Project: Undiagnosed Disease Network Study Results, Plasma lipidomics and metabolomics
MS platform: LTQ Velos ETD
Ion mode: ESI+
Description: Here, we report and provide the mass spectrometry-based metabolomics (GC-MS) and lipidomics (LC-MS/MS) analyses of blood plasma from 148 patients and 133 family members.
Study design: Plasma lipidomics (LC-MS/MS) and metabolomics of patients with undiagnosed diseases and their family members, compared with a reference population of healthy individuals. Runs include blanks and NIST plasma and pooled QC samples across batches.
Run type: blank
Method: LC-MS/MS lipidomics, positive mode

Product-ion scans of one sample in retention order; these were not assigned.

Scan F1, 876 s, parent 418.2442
95.0852: 6, 145.8851: 5, 149.0234: 47, 195.1125: 5, 196.8406: 4, 200.8275: 5, 207.1340: 5, 207.1463: 4, 360.8389: 100, 401.3050: 7

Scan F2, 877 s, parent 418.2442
123.0166: 7, 127.1161: 63, 133.1145: 5, 137.1224: 5, 141.0294: 6, 149.0268: 27, 195.1544: 6, 261.1531: 13, 275.1250: 100, 277.2357: 6, 289.0695: 15, 293.1747: 25, 303.2400: 5, 307.3144: 5, 319.2623: 5, 331.2742: 13, 345.2909: 6, 359.2787: 19, 361.1484: 13, 363.1635: 18, 373.3719: 14, 375.3434: 10, 377.3630: 6, 383.3267: 12, 384.2726: 8, 391.3730: 5, 401.3024: 94, 402.2690: 37

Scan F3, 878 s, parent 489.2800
255.1075: 8, 269.2633: 6, 283.1242: 10, 317.1925: 21, 327.2826: 11, 328.3060: 21, 331.2761: 6, 335.2600: 5, 357.1123: 6, 359.3162: 13, 375.2530: 10, 377.2041: 25, 387.3365: 6, 401.2385: 15, 414.9729: 6, 427.3522: 9, 429.3274: 28, 430.8672: 10, 431.4908: 8, 433.3741: 9, 443.3887: 8, 445.3174: 7, 453.2867: 7, 454.2828: 13, 470.5049: 10, 471.3758: 100, 472.2962: 55, 480.8219: 75

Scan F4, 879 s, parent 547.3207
227.0814: 5, 269.1936: 7, 305.2386: 8, 309.3336: 7, 335.2097: 6, 343.1326: 6, 345.3135: 5, 359.2252: 5, 389.3078: 6, 403.2656: 8, 417.2858: 24, 432.9994: 8, 447.2028: 7, 459.3036: 11, 470.8563: 11, 471.5182: 5, 485.4602: 6, 487.2352: 34, 489.2692: 17, 501.3646: 6, 503.1218: 11, 511.6069: 15, 512.2926: 11, 515.0466: 7, 528.5500: 19, 529.4115: 100, 530.3187: 69, 538.4587: 6

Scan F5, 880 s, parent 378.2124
85.0256: 10, 97.1160: 24, 99.0925: 51, 101.1251: 20, 111.0697: 24, 113.1311: 27, 115.0533: 50, 119.1273: 10, 123.1426: 13, 139.1799: 10, 141.0706: 20, 142.1157: 12, 151.1293: 11, 155.1357: 15, 157.0402: 27, 229.1077: 9, 248.1964: 26, 311.2989: 11, 315.2339: 8, 318.2238: 23, 320.1252: 12, 332.2634: 9, 335.2607: 9, 342.4128: 8, 343.2210: 15, 359.3631: 11, 360.2995: 100, 361.1658: 80

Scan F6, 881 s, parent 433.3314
85.1200: 40, 99.1243: 21, 127.0781: 74, 141.1014: 72, 148.9915: 8, 275.0734: 90, 289.1120: 100, 293.2363: 25, 307.1680: 20, 373.2729: 6, 375.2686: 5, 415.2441: 32, 416.2300: 30, 433.3355: 70

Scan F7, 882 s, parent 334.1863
97.0922: 32, 99.0708: 19, 109.1416: 13, 111.1367: 18, 113.1189: 16, 115.0856: 31, 125.0686: 8, 126.9426: 7, 131.1449: 8, 139.1317: 6, 141.1838: 12, 145.0784: 7, 157.1574: 15, 167.1373: 16, 169.1047: 25, 171.1304: 30, 187.1715: 8, 203.2054: 7, 204.2421: 16, 215.1533: 17, 250.1292: 7, 274.1903: 9, 288.2227: 10, 298.1774: 9, 299.2036: 18, 306.3245: 7, 316.3013: 85, 317.1971: 100

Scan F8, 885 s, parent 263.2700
132.1365: 100, 245.1703: 21

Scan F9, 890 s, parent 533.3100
255.2200: 6, 311.2158: 6, 327.0654: 6, 329.2856: 5, 343.2339: 6, 345.3568: 6, 371.3069: 6, 403.3173: 31, 413.1897: 7, 417.3607: 10, 419.3617: 8, 421.2621: 5, 433.4465: 5, 445.4028: 15, 457.2951: 10, 459.3308: 6, 471.3740: 7, 472.7010: 7, 473.3503: 27, 475.3249: 31, 487.4207: 11, 489.3497: 6, 497.3726: 10, 498.3500: 12, 514.5485: 16, 515.4145: 100, 516.3069: 37, 524.9125: 90

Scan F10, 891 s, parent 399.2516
199.0565: 14, 299.1629: 100, 381.2577: 8

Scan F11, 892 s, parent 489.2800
261.2762: 6, 269.2534: 9, 317.1877: 18, 327.3335: 7, 328.3318: 15, 329.1798: 6, 335.1700: 8, 357.2628: 6, 359.2153: 10, 377.2256: 19, 399.2408: 7, 401.2912: 16, 412.3693: 5, 413.4716: 5, 415.3556: 17, 417.3111: 7, 429.0554: 20, 431.2105: 14, 443.4063: 10, 445.3259: 10, 453.4011: 13, 454.2890: 12, 461.4337: 6, 471.2780: 100, 472.3697: 53, 480.7961: 66, 481.5077: 6, 483.5838: 5

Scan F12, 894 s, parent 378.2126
85.0234: 9, 93.0740: 14, 97.0729: 29, 99.0369: 40, 113.0737: 30, 115.1037: 44, 121.1626: 8, 123.0625: 36, 131.1133: 11, 141.1436: 21, 142.1579: 8, 155.0542: 10, 157.1490: 34, 167.1114: 8, 171.1893: 8, 184.2321: 8, 231.0953: 10, 248.1654: 34, 290.3491: 9, 297.1356: 8, 318.2230: 21, 319.1685: 8, 320.2468: 10, 333.2784: 12, 342.1655: 12, 343.2780: 13, 360.2909: 73, 361.2236: 100

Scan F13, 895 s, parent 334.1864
97.1343: 37, 98.9807: 23, 101.1267: 30, 109.1026: 30, 111.0971: 14, 113.1405: 20, 115.1489: 22, 121.0997: 10, 123.1267: 16, 131.1302: 11, 137.1404: 8, 141.1234: 10, 149.1234: 19, 155.1643: 7, 157.1628: 11, 167.0425: 12, 169.1394: 27, 171.0514: 31, 201.2188: 6, 204.1460: 13, 215.1526: 21, 276.1705: 7, 289.2475: 10, 299.2357: 19, 306.2665: 7, 316.2701: 77, 317.2368: 100, 331.9778: 7

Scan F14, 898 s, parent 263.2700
132.1257: 100, 245.1884: 22

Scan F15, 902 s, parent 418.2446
123.0811: 11, 134.8256: 5, 149.0237: 69, 151.1512: 6, 191.8183: 7, 352.4278: 5, 360.8398: 100

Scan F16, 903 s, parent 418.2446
123.1286: 6, 149.1171: 31, 191.1502: 6, 193.2500: 5, 233.1713: 4, 261.2755: 11, 274.3185: 9, 275.1849: 73, 289.2244: 11, 293.1982: 22, 331.3542: 6, 345.2172: 6, 357.3930: 5, 359.2680: 20, 361.0963: 13, 363.2841: 20, 373.3682: 11, 375.3442: 7, 377.2439: 4, 383.2474: 10, 384.2909: 6, 391.3699: 6, 401.3509: 100, 402.3527: 28

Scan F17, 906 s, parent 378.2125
95.1209: 26, 97.0461: 48, 99.0989: 69, 117.1112: 8, 123.0761: 35, 131.1624: 13, 139.0266: 11, 141.1290: 29, 142.0129: 13, 157.1012: 42, 159.0923: 10, 161.1382: 7, 171.1532: 11, 181.1916: 10, 191.2300: 8, 195.1812: 7, 203.0231: 8, 205.1186: 13, 231.1562: 16, 248.1739: 36, 287.1131: 11, 315.1340: 16, 318.1709: 7, 327.1677: 11, 334.2336: 12, 343.2631: 19, 360.1969: 87, 361.1979: 100

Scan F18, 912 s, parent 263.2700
132.1134: 100, 245.1745: 21

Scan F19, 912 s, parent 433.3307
99.0862: 16, 127.1119: 47, 141.1293: 58, 148.9897: 24, 275.1285: 85, 289.1888: 73, 293.1295: 19, 303.1905: 4, 307.1991: 14, 321.0694: 7, 322.9640: 4, 345.2679: 4, 373.1310: 9, 375.2267: 4, 387.2819: 5, 389.2316: 5, 397.3531: 7, 398.3248: 4, 415.3001: 47, 416.2502: 38, 433.3345: 100

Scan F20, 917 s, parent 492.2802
111.1219: 6, 113.0836: 6, 123.0555: 8, 141.0820: 5, 157.0883: 11, 248.0361: 4, 270.2129: 5, 362.2408: 21, 404.2635: 6, 429.3104: 5, 432.2613: 20, 433.2865: 5, 446.6585: 13, 447.3469: 100, 456.2441: 7, 457.1829: 13, 473.4133: 14, 474.4465: 58, 475.2774: 36

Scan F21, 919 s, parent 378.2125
85.0684: 8, 97.1162: 33, 99.0200: 54, 109.1407: 7, 111.1431: 22, 113.0953: 37, 115.1076: 35, 131.1177: 9, 139.0374: 7, 141.1292: 18, 142.0427: 11, 151.1433: 9, 155.0683: 11, 157.1206: 24, 171.1579: 7, 179.0918: 7, 191.0195: 8, 195.0923: 8, 248.1896: 32, 269.2410: 8, 318.0323: 25, 332.3228: 9, 333.2627: 8, 342.3200: 12, 343.2972: 14, 350.2077: 7, 360.2734: 100, 361.1769: 78

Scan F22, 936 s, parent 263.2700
132.1031: 100, 245.1715: 20

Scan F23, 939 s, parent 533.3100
255.1575: 6, 329.1974: 6, 343.1203: 11, 345.2533: 8, 360.1754: 5, 361.3129: 5, 401.2638: 7, 403.1819: 21, 419.3386: 8, 433.1712: 8, 439.2506: 6, 445.2632: 15, 456.2648: 6, 459.3224: 5, 471.4410: 7, 472.5047: 6, 473.2221: 35, 473.9851: 6, 475.2503: 31, 487.4059: 7, 489.1772: 10, 497.3380: 14, 498.3662: 14, 502.7905: 5, 515.3356: 100, 516.2929: 38, 524.7869: 56, 525.4661: 21

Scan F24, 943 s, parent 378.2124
85.0819: 18, 97.1338: 41, 111.1136: 28, 113.1122: 37, 123.1255: 20, 124.0546: 7, 139.1146: 12, 141.1516: 21, 151.1923: 10, 155.1995: 10, 157.1499: 38, 171.1374: 8, 202.9315: 11, 231.2504: 10, 248.1118: 29, 266.0080: 8, 287.2138: 13, 318.2792: 22, 320.2829: 23, 332.3094: 10, 333.1543: 8, 342.3094: 9, 343.2249: 22, 350.3631: 10, 357.7935: 8, 359.6912: 21, 360.2923: 100, 361.1902: 78

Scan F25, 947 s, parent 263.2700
132.0923: 100, 245.1903: 17

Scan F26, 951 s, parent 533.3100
123.0661: 6, 255.2034: 9, 327.2598: 9, 329.2730: 6, 345.2896: 6, 347.3271: 6, 363.3975: 7, 401.2596: 6, 403.2657: 25, 417.2001: 8, 419.2864: 6, 433.3451: 9, 445.4635: 16, 457.4488: 8, 459.3403: 9, 471.4404: 7, 473.2511: 26, 474.4055: 6, 475.3202: 24, 487.4366: 10, 491.5294: 8, 497.4023: 17, 498.3468: 10, 514.7891: 19, 515.4713: 100, 516.3510: 34, 521.9316: 9, 524.9593: 61

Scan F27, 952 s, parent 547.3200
237.1407: 6, 265.1448: 7, 305.2418: 11, 343.2220: 7, 346.1518: 8, 347.2423: 9, 353.0567: 8, 362.3165: 7, 405.1837: 7, 417.2142: 31, 419.2820: 6, 433.1927: 10, 447.4621: 6, 459.2299: 24, 471.3658: 8, 473.2813: 7, 486.5142: 6, 487.2900: 34, 488.3204: 5, 489.3038: 11, 501.4442: 9, 503.3109: 11, 511.4052: 11, 512.3210: 14, 528.6871: 23, 529.5071: 100, 530.3494: 56, 538.5068: 9

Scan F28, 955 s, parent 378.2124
95.1333: 9, 111.0807: 20, 113.0472: 25, 113.9834: 6, 115.1545: 44, 123.0401: 41, 131.0913: 16, 137.1097: 10, 141.0527: 18, 142.1043: 19, 153.1618: 10, 155.1100: 14, 157.1610: 37, 171.1817: 6, 195.1437: 10, 229.1172: 9, 231.1641: 12, 247.0669: 6, 248.1504: 39, 268.2624: 7, 304.2314: 11, 317.3478: 8, 318.2368: 13, 336.1507: 6, 343.2490: 20, 350.2087: 7, 360.2249: 100, 361.1845: 74

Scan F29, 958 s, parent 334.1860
97.0861: 38, 99.0791: 11, 101.1132: 51, 109.1301: 14, 115.1018: 26, 123.1051: 16, 131.1024: 11, 141.1735: 10, 149.0732: 14, 153.1850: 13, 155.1366: 10, 157.1046: 28, 164.1982: 10, 167.1464: 15, 169.2097: 30, 171.1572: 29, 185.1510: 7, 187.1389: 11, 204.2596: 7, 215.2654: 23, 243.2055: 7, 257.1433: 11, 274.2569: 10, 298.1853: 6, 299.1500: 20, 306.3613: 6, 316.2845: 100, 317.2599: 70

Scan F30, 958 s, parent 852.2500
282.0380: 4, 341.1180: 4, 355.0645: 21, 356.1630: 13, 357.1066: 14, 371.2141: 15, 372.1827: 5, 373.2160: 8, 429.0820: 8, 431.2823: 6, 445.2582: 7, 446.3099: 12, 447.1802: 16, 503.2151: 5, 504.1528: 6, 505.1665: 8, 521.1746: 4, 577.3250: 7, 579.2789: 16, 722.5484: 8, 792.5529: 4, 808.2578: 6, 815.4770: 5, 816.6155: 58, 817.2956: 100, 834.6559: 7

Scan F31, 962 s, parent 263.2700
132.1146: 100, 245.2014: 19

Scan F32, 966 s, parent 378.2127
97.0654: 42, 99.0705: 64, 101.1011: 33, 109.0722: 9, 111.0235: 17, 113.1031: 57, 115.1406: 51, 123.0447: 20, 125.0982: 9, 131.1578: 13, 137.1102: 19, 141.1451: 25, 155.1443: 13, 157.0621: 35, 169.1359: 9, 171.1962: 14, 195.2414: 10, 203.2164: 10, 231.1996: 9, 248.2673: 28, 290.2094: 19, 303.1663: 14, 311.2912: 10, 318.2912: 24, 343.3334: 26, 359.4157: 11, 360.2678: 100, 361.2727: 84

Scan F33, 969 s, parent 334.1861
97.0845: 33, 99.1265: 25, 101.1290: 23, 109.0443: 11, 111.1277: 14, 113.1023: 22, 115.0786: 26, 123.0801: 18, 139.1584: 8, 141.1290: 8, 149.0400: 20, 155.1400: 11, 157.1355: 15, 167.1190: 20, 169.1442: 23, 171.1422: 32, 204.2510: 13, 211.2340: 8, 215.1602: 22, 225.1379: 7, 246.1438: 7, 256.8974: 11, 267.2714: 8, 274.2251: 34, 299.2511: 24, 306.0778: 9, 316.2525: 59, 317.1867: 100

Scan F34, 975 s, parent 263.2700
132.1386: 100, 245.1296: 18

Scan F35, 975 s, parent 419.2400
85.0799: 11, 123.1352: 5, 127.0780: 37, 149.0487: 14, 195.1149: 5, 260.9168: 8, 275.1192: 59, 279.2944: 7, 288.9843: 10, 293.1613: 23, 319.2798: 5, 331.4078: 9, 343.3406: 5, 357.3262: 5, 359.2055: 21, 361.2114: 15, 363.1982: 18, 373.1959: 9, 375.3456: 11, 377.2998: 4, 383.3206: 14, 384.2141: 7, 391.3963: 6, 401.2977: 100, 402.2382: 27

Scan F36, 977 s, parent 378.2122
85.0648: 10, 95.1341: 8, 97.0984: 37, 99.0401: 41, 109.1499: 8, 113.1123: 35, 115.0567: 43, 131.0299: 7, 141.0944: 18, 142.1258: 10, 149.1377: 8, 155.1284: 11, 157.1052: 29, 181.1834: 6, 227.1800: 6, 231.2172: 7, 248.1827: 33, 289.2855: 8, 290.1165: 7, 293.1395: 7, 318.2617: 17, 320.3911: 6, 327.0873: 6, 331.9432: 8, 334.3048: 10, 343.2503: 10, 360.2205: 100, 361.2718: 58

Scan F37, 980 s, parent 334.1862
95.1114: 9, 97.1326: 30, 99.0792: 13, 101.1149: 27, 109.0939: 11, 115.1550: 21, 139.0594: 23, 149.0246: 23, 155.0894: 11, 157.0972: 22, 164.1812: 5, 167.1197: 21, 169.1458: 12, 171.1630: 16, 187.1762: 7, 210.9136: 5, 219.1237: 10, 229.1357: 5, 267.2047: 7, 274.1460: 16, 276.3461: 6, 288.1282: 9, 289.3477: 6, 290.2222: 5, 299.1773: 11, 306.3369: 10, 316.2678: 52, 317.2430: 100

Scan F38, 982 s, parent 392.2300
99.1251: 17, 109.0898: 13, 110.9853: 11, 113.1112: 51, 115.0940: 10, 123.0523: 8, 127.1058: 11, 149.0644: 100, 150.0563: 46, 151.1307: 9, 157.0987: 21, 165.1294: 7, 167.0991: 30, 168.0665: 11, 201.1167: 10, 261.0918: 15, 262.1138: 29, 279.1595: 71, 280.1734: 94, 329.2530: 16, 332.1886: 11, 341.2560: 9, 356.2507: 10, 357.2309: 31, 373.0861: 8, 374.2770: 67, 375.1023: 69, 384.2813: 6

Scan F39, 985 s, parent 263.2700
132.1089: 100, 245.1790: 17

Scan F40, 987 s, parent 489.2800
269.2834: 7, 283.2665: 7, 317.0193: 18, 325.2223: 8, 328.3136: 15, 335.2395: 8, 357.3275: 11, 359.2311: 18, 375.2679: 7, 377.1456: 35, 389.1285: 7, 401.2953: 13, 407.0691: 6, 412.4124: 6, 413.3658: 7, 415.2827: 10, 417.1674: 6, 429.2636: 31, 431.3523: 16, 433.4740: 9, 443.3703: 14, 445.3014: 18, 453.5225: 10, 454.3719: 21, 470.7628: 20, 471.4389: 100, 472.3807: 53, 480.9145: 80

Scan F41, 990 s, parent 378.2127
83.1004: 16, 99.0752: 60, 101.0701: 31, 109.1113: 10, 111.0705: 30, 113.0936: 42, 121.1432: 10, 123.1284: 43, 137.1786: 18, 139.1778: 11, 141.1351: 18, 155.1888: 10, 157.1253: 34, 159.0868: 14, 171.1355: 13, 248.2760: 42, 290.2897: 10, 303.7485: 8, 311.3198: 14, 315.3089: 9, 318.2072: 49, 320.2344: 11, 332.3725: 16, 342.6540: 12, 343.2594: 14, 360.1808: 98, 361.2072: 100, 363.0058: 10

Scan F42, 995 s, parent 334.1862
97.1359: 22, 99.1067: 14, 101.1139: 24, 109.1410: 10, 111.0173: 12, 113.0029: 20, 115.0256: 17, 123.1540: 13, 125.0166: 6, 131.1277: 9, 141.1025: 8, 148.9299: 14, 155.1441: 7, 157.1543: 15, 167.0162: 19, 169.0739: 20, 171.1229: 36, 180.1450: 6, 215.1738: 23, 257.1740: 6, 274.0703: 8, 276.2065: 6, 298.3037: 6, 299.1981: 19, 306.3081: 5, 316.1949: 86, 317.1877: 100, 325.4004: 6

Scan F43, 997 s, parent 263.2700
132.1374: 100, 245.1887: 18

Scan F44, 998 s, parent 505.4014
123.0312: 2, 291.1875: 2, 319.3192: 2, 333.3225: 2, 347.3471: 3, 365.2822: 2, 373.3272: 3, 375.2983: 4, 391.2426: 5, 403.4373: 3, 405.2920: 3, 417.3820: 6, 428.2002: 3, 431.3655: 3, 441.4113: 2, 443.2831: 4, 445.2546: 10, 447.3286: 9, 459.4557: 6, 461.2997: 6, 463.2086: 2, 469.4200: 3, 470.3881: 7, 486.7821: 7, 487.3968: 43, 488.3862: 18, 497.0292: 7, 505.4005: 100

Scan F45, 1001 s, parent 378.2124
85.0562: 14, 93.0668: 9, 95.0806: 14, 97.0566: 43, 99.0340: 69, 101.0849: 35, 111.0623: 19, 113.0947: 38, 115.1167: 38, 123.1104: 18, 125.1279: 11, 131.0927: 9, 141.0354: 23, 155.1728: 15, 157.0432: 45, 159.1030: 7, 169.0142: 8, 191.1741: 11, 221.8010: 8, 231.0363: 12, 238.9940: 11, 248.0783: 30, 290.3032: 10, 318.2215: 18, 320.2319: 15, 343.1818: 14, 360.2671: 100, 361.2382: 72

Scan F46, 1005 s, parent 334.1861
95.1174: 8, 97.1304: 28, 99.1298: 15, 101.1348: 35, 109.1394: 16, 113.0806: 8, 115.1262: 27, 125.1597: 10, 139.1153: 14, 141.1680: 12, 149.0038: 10, 155.1305: 8, 157.0766: 14, 167.1806: 23, 169.1655: 20, 171.1417: 26, 183.1683: 14, 215.1472: 15, 257.0681: 13, 262.2404: 6, 271.0939: 14, 274.1656: 23, 283.1825: 5, 298.1793: 8, 299.2018: 24, 306.2610: 6, 316.2061: 75, 317.2600: 100

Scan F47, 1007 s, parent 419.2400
113.1499: 4, 123.1074: 5, 127.1107: 51, 141.1851: 5, 149.0904: 15, 195.1394: 4, 261.1107: 6, 275.2422: 52, 279.2014: 6, 289.2984: 9, 291.2908: 6, 293.1274: 26, 331.3246: 11, 342.2723: 4, 345.2224: 7, 359.1490: 15, 361.2771: 17, 362.4169: 5, 363.2794: 16, 373.3872: 11, 375.2821: 9, 377.3150: 5, 383.2760: 16, 384.2913: 10, 391.2642: 7, 401.2869: 100, 402.3093: 43

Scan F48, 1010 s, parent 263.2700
132.1048: 100, 245.1504: 17

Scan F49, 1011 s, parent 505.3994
277.2263: 4, 287.2752: 5, 291.2024: 6, 307.0972: 6, 319.2163: 5, 331.1589: 7, 332.2526: 5, 335.2061: 8, 351.2234: 5, 375.2757: 11, 379.2383: 6, 391.2713: 11, 405.1662: 8, 417.3408: 15, 431.2622: 5, 433.4252: 6, 443.3336: 7, 445.1863: 33, 447.2918: 20, 459.2716: 5, 461.2190: 7, 469.4762: 15, 470.3429: 14, 477.4129: 5, 487.2970: 100, 488.2487: 37, 496.2575: 5, 496.9814: 20

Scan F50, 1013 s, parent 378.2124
97.0569: 26, 99.0558: 43, 101.0908: 30, 109.1293: 12, 111.1396: 40, 113.1072: 28, 114.0789: 11, 115.0841: 44, 121.1157: 12, 125.0137: 9, 137.0997: 11, 139.1520: 13, 141.1878: 28, 142.0793: 18, 153.1552: 10, 157.1593: 28, 159.0966: 18, 171.2077: 16, 231.1160: 10, 248.1904: 71, 290.2523: 15, 318.1900: 42, 320.1577: 9, 332.3740: 10, 334.1614: 10, 343.1867: 20, 360.2184: 100, 361.2209: 99

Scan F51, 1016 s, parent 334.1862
81.0349: 8, 85.1035: 4, 101.1106: 27, 109.0880: 14, 111.0662: 6, 113.0337: 21, 123.0893: 21, 141.0685: 9, 149.0172: 10, 157.0943: 13, 167.2020: 12, 169.1375: 20, 171.0509: 30, 187.1382: 7, 201.1855: 8, 204.2063: 4, 215.2198: 11, 229.1446: 5, 259.2207: 7, 262.2120: 4, 274.0796: 17, 276.2805: 12, 298.2171: 10, 299.1673: 13, 306.3304: 9, 316.1622: 71, 317.1695: 100
